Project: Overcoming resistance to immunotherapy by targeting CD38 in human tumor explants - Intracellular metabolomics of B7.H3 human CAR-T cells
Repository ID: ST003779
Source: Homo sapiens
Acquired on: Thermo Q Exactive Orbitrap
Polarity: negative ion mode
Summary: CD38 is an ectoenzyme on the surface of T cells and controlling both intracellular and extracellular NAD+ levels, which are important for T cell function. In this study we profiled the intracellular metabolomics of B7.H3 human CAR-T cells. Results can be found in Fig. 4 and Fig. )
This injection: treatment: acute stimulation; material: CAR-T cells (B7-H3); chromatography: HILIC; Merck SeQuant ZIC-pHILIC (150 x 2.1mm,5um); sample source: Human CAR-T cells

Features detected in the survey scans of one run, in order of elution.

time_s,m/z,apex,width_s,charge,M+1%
200,177.041,3.8e5,7,-,-
200,192.077,3.7e5,6,-,-
200,199.073,3.5e5,5,-,-
200,185.056,3.5e5,19,-,-
200,155.046,3.5e5,8,-,-
200,253.083,3.4e5,5,-,-
200,135.020,3.3e5,6,-,-
200,162.031,3.3e5,5,-,-
200,112.040,3.3e5,5,-,-
200,197.056,3.3e5,24,-,-
200,114.019,3.2e5,5,-,-
200,154.051,3.2e5,49,-,-
200,167.057,3.0e5,5,-,-
200,208.072,3.0e5,5,-,-
200,96.009,3.0e5,5,-,-
200,153.030,2.9e5,5,-,-
200,337.115,2.9e5,34,-,-
200,174.954,2.8e5,5,-,-
200,286.104,2.8e5,9,-,-
200,213.077,2.8e5,9,-,-
200,203.067,2.7e5,16,-,-
200,227.104,2.7e5,5,-,-
200,170.046,2.7e5,14,-,-
200,282.110,2.7e5,8,-,-
200,152.083,2.7e5,5,-,-
200,264.098,2.7e5,12,-,-
200,138.056,2.7e5,10,-,-
200,143.035,2.6e5,5,-,-
200,138.019,2.6e5,22,-,-
200,226.083,2.3e5,12,-,-
200,238.072,2.2e5,18,-,-
200,206.093,2.2e5,36,-,-
200,124.040,2.2e5,16,-,-
200,252.099,2.1e5,7,-,-
200,312.120,2.0e5,5,-,-
200,139.015,1.9e5,5,-,-
200,280.094,1.8e5,6,-,-
200,151.040,1.8e5,23,-,-
201,180.030,1.9e5,21,-,-
202,257.030,8.3e5,15,1,10
202,226.035,7.9e5,17,-,-
202,237.051,6.2e5,21,1,11
202,223.024,4.3e5,22,-,-
202,217.028,4.1e5,18,-,-
202,207.041,3.5e5,26,-,-
202,71.014,2.5e5,44,-,-
202,260.041,2.1e5,14,-,-
202,119.035,1.8e5,30,-,-
204,166.998,1.2e6,14,1,9
204,170.009,1.8e5,14,-,-
207,135.030,7.5e5,12,-,-
207,168.999,3.9e5,14,-,-
207,161.009,3.7e5,14,-,-
207,217.035,3.3e5,18,-,-
208,117.019,6.5e5,19,-,-
208,89.024,6.0e5,14,-,-
208,270.072,3.9e5,23,-,-
208,168.030,3.5e5,19,-,-
208,363.050,2.0e5,11,-,-
212,254.078,4.5e5,22,1,12
212,139.076,4.0e5,13,-,-
214,189.040,1.6e5,19,-,-
215,284.041,6.2e5,19,1,14
215,355.067,1.9e5,24,-,-
215,335.099,1.7e5,34,-,-
215,270.061,1.7e5,27,-,-
216,87.045,7.6e5,20,-,-
216,283.057,5.7e5,22,1,12
216,325.020,2.1e5,20,-,-
216,305.044,1.6e5,21,-,-
218,126.019,4.2e5,35,-,-
218,125.072,3.8e5,21,-,-
218,203.019,3.6e5,20,-,-
219,148.051,1.3e6,6,-,-
219,163.062,1.2e6,5,-,-
219,137.035,1.0e6,29,-,-
219,122.036,1.0e6,6,-,-
219,171.067,1.0e6,5,-,-
219,136.051,9.8e5,5,-,-
219,134.036,9.2e5,12,-,-
219,157.052,8.6e5,6,-,-
219,175.062,7.6e5,5,-,-
219,133.052,7.4e5,6,-,-
219,118.041,7.2e5,6,-,-
219,120.056,7.0e5,9,-,-
219,130.041,6.8e5,5,-,-
219,159.067,5.9e5,6,-,-
219,147.067,5.7e5,5,-,-
219,150.067,5.6e5,6,-,-
219,162.067,5.3e5,6,-,-
219,177.078,5.3e5,5,-,-
219,202.073,4.8e5,5,-,-
219,186.078,4.7e5,5,-,-
219,189.078,4.5e5,5,-,-
219,179.057,4.2e5,5,-,-
219,161.047,4.2e5,5,-,-
219,187.062,4.0e5,12,-,-
219,198.078,4.0e5,6,-,-
219,135.067,3.8e5,6,-,-
219,172.062,3.7e5,6,-,-
219,216.089,3.7e5,5,-,-
219,149.047,3.6e5,7,-,-
219,166.062,3.6e5,6,-,-
219,160.051,3.6e5,12,-,-
219,173.083,3.4e5,7,-,-
219,108.020,3.3e5,6,-,-
219,138.067,3.1e5,6,-,-
219,228.089,3.1e5,5,-,-
219,200.094,3.0e5,12,-,-
219,225.089,2.8e5,9,-,-
219,146.072,2.8e5,8,-,-
219,152.046,2.7e5,6,-,-
219,146.036,2.7e5,12,-,-
219,178.062,2.7e5,12,-,-
219,190.073,2.5e5,8,-,-
219,205.073,2.4e5,8,-,-
219,203.093,2.4e5,7,-,-
219,191.057,2.3e5,8,-,-
219,191.093,2.1e5,9,-,-
219,230.104,2.0e5,12,-,-
219,134.072,1.9e5,5,-,-
219,138.031,1.9e5,6,-,-
219,310.902,1.9e5,15,-,-
219,213.089,1.7e5,13,-,-
221,243.050,9.0e5,24,1,12
221,111.056,6.8e5,15,-,-
221,221.030,4.3e5,30,-,-
221,212.075,3.6e5,17,-,-
221,350.051,2.9e5,34,-,-
221,299.040,2.8e5,26,-,-
221,183.041,2.3e5,28,-,-
221,420.991,2.2e5,21,-,-
222,168.066,3.5e5,16,-,-
223,315.045,3.2e5,15,-,-
223,313.056,2.3e5,28,-,-
225,213.012,2.0e5,19,-,-
226,115.003,6.6e5,29,-,-
227,359.043,2.7e5,9,-,-
227,83.014,2.6e5,12,-,-
227,251.912,1.8e5,14,-,-
227,267.031,1.7e5,7,-,-
228,154.014,1.3e6,19,1,8
228,194.049,9.9e5,24,-,-
228,73.029,8.2e5,10,-,-
228,87.008,5.3e5,16,-,-
228,124.004,4.0e5,15,-,-
229,203.002,2.0e5,12,-,-
230,133.991,7.8e5,15,-,-
232,247.045,4.5e5,24,-,-
232,341.015,1.7e5,15,-,-
233,228.051,8.9e5,28,1,14
233,213.051,5.7e5,21,-,-
233,339.083,1.9e5,59,-,-
235,153.030,7.7e5,17,-,-
235,185.009,7.6e5,19,1,10
235,204.051,3.6e5,27,-,-
236,132.056,9.8e5,5,-,-
236,121.052,7.0e5,5,-,-
236,224.020,5.6e5,14,-,-
236,125.035,4.5e5,25,-,-
236,184.061,2.9e5,20,-,-
237,258.061,5.7e5,41,-,-
237,123.051,1.9e5,9,-,-
239,277.056,2.6e5,21,-,-
241,194.045,9.9e5,24,-,-
241,241.046,4.5e5,29,-,-
242,145.052,9.0e5,10,-,-
242,232.924,8.3e5,5,-,-
242,179.057,3.1e5,10,-,-
242,182.093,2.5e5,25,-,-
243,267.062,3.1e5,29,-,-
244,154.064,2.4e5,25,-,-
244,354.987,2.4e5,22,-,-
244,155.071,1.9e5,30,-,-
244,129.030,1.6e5,34,-,-
245,247.033,9.8e5,30,1,12
245,167.046,8.1e5,29,-,-
245,115.040,6.0e5,29,-,-
245,192.033,5.9e5,34,-,-
245,93.046,4.1e5,28,-,-
245,153.073,2.7e5,30,-,-
247,122.048,3.4e5,28,-,-
247,196.025,1.7e5,21,-,-
247,153.072,1.6e5,29,-,-
248,170.045,1.0e6,30,-,-
249,437.013,6.3e5,36,-,-
249,486.136,5.7e5,13,1,27
249,257.066,3.2e5,32,-,-
249,124.053,3.2e5,29,-,-
249,108.033,2.8e5,29,-,-
249,217.022,2.6e5,34,-,-
249,255.051,1.8e5,17,-,-
250,455.023,3.4e5,36,-,-
250,136.991,1.9e5,13,-,-
251,133.040,1.2e6,34,1,10
251,123.051,3.7e5,25,-,-
251,123.060,2.0e5,31,-,-
252,533.112,7.1e5,25,1,24
252,198.040,5.2e5,25,-,-
252,153.060,2.5e5,28,-,-
254,443.111,7.9e5,14,-,-
254,359.035,3.0e5,30,-,-
254,655.127,2.7e5,16,-,-
255,232.924,9.7e5,12,-,-
255,367.105,6.4e5,8,-,-
255,366.121,4.0e5,5,-,-
255,123.061,3.1e5,32,-,-
255,103.040,1.7e5,29,-,-
256,95.980,1.1e6,282,-,-
256,399.056,3.3e5,21,-,-
256,429.078,1.7e5,37,-,-
257,155.082,6.9e5,21,-,-
257,241.035,5.8e5,20,-,-
257,429.027,4.8e5,39,-,-
257,153.990,3.3e5,17,-,-
257,283.029,3.0e5,14,-,-
257,371.126,2.3e5,14,-,-
257,238.035,2.2e5,29,-,-
258,195.041,6.0e5,24,-,-
258,532.141,3.8e5,31,-,-
258,277.044,1.9e5,34,-,-
258,134.061,1.7e5,25,-,-
259,103.003,1.0e6,19,-,-
259,121.052,9.9e5,5,-,-
259,163.062,9.5e5,5,-,-
259,136.051,7.0e5,5,-,-
259,108.020,3.2e5,13,-,-
259,107.061,2.5e5,29,-,-
259,215.056,2.4e5,32,-,-
259,152.054,2.0e5,58,-,-
259,299.026,1.9e5,35,-,-
259,134.072,1.7e5,32,-,-
260,285.024,1.2e6,20,1,16
262,146.908,2.4e5,14,-,-
263,134.047,5.8e5,17,1,17
263,178.880,2.1e5,12,-,-
265,96.977,8.1e5,274,-,-
266,229.134,3.2e5,61,-,-
267,477.099,4.7e5,14,-,-
267,257.981,2.2e5,21,-,-
267,369.046,1.7e5,16,-,-
269,208.118,2.9e5,19,-,-
269,445.073,2.5e5,13,-,-
271,122.036,1.4e6,5,-,-
271,130.041,1.3e6,5,-,-
271,157.052,1.3e6,5,-,-
271,118.041,1.2e6,5,-,-
271,133.052,1.2e6,5,-,-
271,136.051,1.2e6,5,-,-
271,175.062,1.1e6,5,-,-
271,147.067,9.7e5,5,-,-
271,139.051,9.6e5,40,-,-
271,228.126,9.0e5,54,-,-
271,159.067,8.9e5,6,-,-
271,154.947,8.8e5,10,-,-
271,120.056,8.5e5,6,-,-
271,186.078,7.9e5,5,-,-
271,150.067,7.8e5,5,-,-
271,163.008,7.8e5,6,-,-
271,202.073,7.6e5,5,-,-
271,189.078,7.6e5,5,-,-
271,218.103,6.5e5,37,-,-
271,162.067,6.3e5,5,-,-
271,177.078,6.2e5,5,-,-
271,160.051,6.1e5,5,-,-
271,187.062,5.9e5,5,-,-
271,119.025,5.9e5,5,-,-
271,370.868,5.9e5,7,-,-
271,216.088,5.8e5,6,-,-
271,292.891,5.8e5,7,-,-
271,161.046,5.6e5,6,-,-
271,172.062,5.6e5,5,-,-
271,198.078,5.4e5,6,-,-
271,105.045,5.2e5,6,-,-
271,214.073,5.0e5,6,-,-
271,144.056,5.0e5,7,-,-
271,149.046,5.0e5,5,-,-
271,173.082,4.9e5,5,-,-
271,310.901,4.8e5,7,-,-
271,179.057,4.7e5,7,-,-
271,135.067,4.7e5,6,-,-
271,146.072,4.6e5,5,-,-
271,173.046,4.6e5,5,-,-
271,164.046,4.4e5,5,-,-
271,201.078,4.3e5,5,-,-
271,166.062,4.2e5,5,-,-
271,200.094,4.2e5,6,-,-
271,138.067,4.1e5,6,-,-
271,146.036,4.0e5,5,-,-
271,205.072,4.0e5,7,-,-
271,215.067,4.0e5,19,-,-
271,225.089,3.9e5,5,-,-
271,108.020,3.8e5,6,-,-
271,210.078,3.8e5,6,-,-
271,228.089,3.7e5,6,-,-
271,123.020,3.7e5,12,-,-
271,152.046,3.7e5,5,-,-
271,174.067,3.6e5,5,-,-
271,191.093,3.6e5,7,-,-
271,176.046,3.5e5,5,-,-
271,193.073,3.5e5,7,-,-
271,191.057,3.5e5,5,-,-
271,200.056,3.5e5,9,-,-
271,178.062,3.4e5,7,-,-
271,150.030,3.4e5,5,-,-
271,190.073,3.3e5,7,-,-
271,203.093,3.1e5,6,-,-
271,116.025,3.1e5,6,-,-
271,255.099,3.0e5,9,-,-
271,173.957,3.0e5,10,-,-
271,212.094,2.9e5,5,-,-
271,196.062,2.9e5,9,-,-
271,217.073,2.9e5,7,-,-
271,180.077,2.8e5,20,-,-
271,237.089,2.8e5,6,-,-
271,183.067,2.8e5,7,-,-
271,127.051,2.7e5,6,-,-
271,160.062,2.7e5,7,-,-
271,430.835,2.7e5,8,-,-
271,241.083,2.5e5,5,-,-
271,164.082,2.5e5,7,-,-
271,142.014,2.5e5,12,-,-
271,185.083,2.5e5,7,-,-
271,194.939,2.5e5,8,-,-
271,188.057,2.4e5,5,-,-
271,135.020,2.4e5,5,-,-
271,177.041,2.4e5,5,-,-
271,190.062,2.4e5,10,-,-
271,108.056,2.4e5,7,-,-
271,194.093,2.3e5,57,-,-
271,199.062,2.3e5,19,-,-
271,218.068,2.2e5,13,-,-
271,242.104,2.2e5,7,-,-
271,233.924,2.2e5,8,-,-
271,219.088,2.1e5,10,-,-
271,239.104,2.1e5,7,-,-
271,158.047,2.0e5,12,-,-
271,156.056,2.0e5,7,-,-
271,203.057,1.9e5,21,-,-
271,282.110,1.9e5,14,-,-
271,147.056,1.9e5,8,-,-
271,192.077,1.8e5,9,-,-
271,226.073,1.8e5,20,-,-
271,280.094,1.8e5,10,-,-
271,140.046,1.7e5,7,-,-
271,240.099,1.7e5,27,-,-
271,174.954,1.7e5,35,-,-
271,213.077,1.7e5,9,-,-
271,172.051,1.6e5,14,-,-
271,259.093,1.6e5,13,-,-
272,87.008,1.2e6,29,-,-
272,211.024,6.2e5,13,-,-
272,199.072,5.3e5,22,-,-
272,86.025,2.8e5,113,-,-
272,313.037,2.2e5,30,-,-
273,243.014,1.9e5,13,-,-
274,496.076,3.4e5,14,-,-
274,219.050,2.9e5,34,-,-
276,189.004,1.0e6,32,1,9
276,139.003,3.2e5,31,-,-
276,185.012,2.2e5,17,-,-
277,309.022,1.1e6,21,-,-
277,145.014,8.7e5,23,-,-
277,225.040,6.1e5,24,1,12
277,183.029,4.4e5,26,-,-
277,125.024,3.9e5,36,-,-
277,157.014,2.8e5,73,-,-
277,404.046,2.6e5,14,-,-
277,155.034,2.3e5,71,-,-
277,302.051,1.8e5,44,-,-
278,169.014,1.2e6,24,1,8
278,269.030,9.1e5,25,1,16
278,135.029,5.2e5,23,-,-
278,199.024,5.0e5,93,-,-
278,315.035,4.4e5,31,1,19
278,185.009,3.4e5,24,-,-
278,433.062,3.2e5,20,-,-
278,174.016,3.2e5,19,-,-
278,583.074,1.8e5,13,-,-
279,575.089,6.8e5,15,-,-
279,112.051,6.6e5,14,-,-
279,99.008,6.2e5,29,-,-
279,187.025,2.9e5,31,-,-
279,390.018,2.2e5,27,-,-
280,85.029,1.1e6,21,-,-
280,115.070,9.5e5,13,-,-
280,221.030,8.9e5,31,-,-
280,303.035,6.3e5,22,-,-
280,213.088,3.6e5,29,-,-
280,468.991,3.2e5,24,1,20
281,276.072,1.7e5,23,-,-
281,166.998,1.6e5,24,-,-
283,443.063,6.3e5,14,1,17
283,319.030,5.6e5,23,1,17
283,321.046,2.3e5,21,-,-
283,213.040,2.1e5,31,-,-
283,576.092,1.9e5,15,-,-
284,117.019,1.2e6,30,-,-
284,391.014,8.7e5,24,-,-
284,210.040,8.2e5,20,-,-
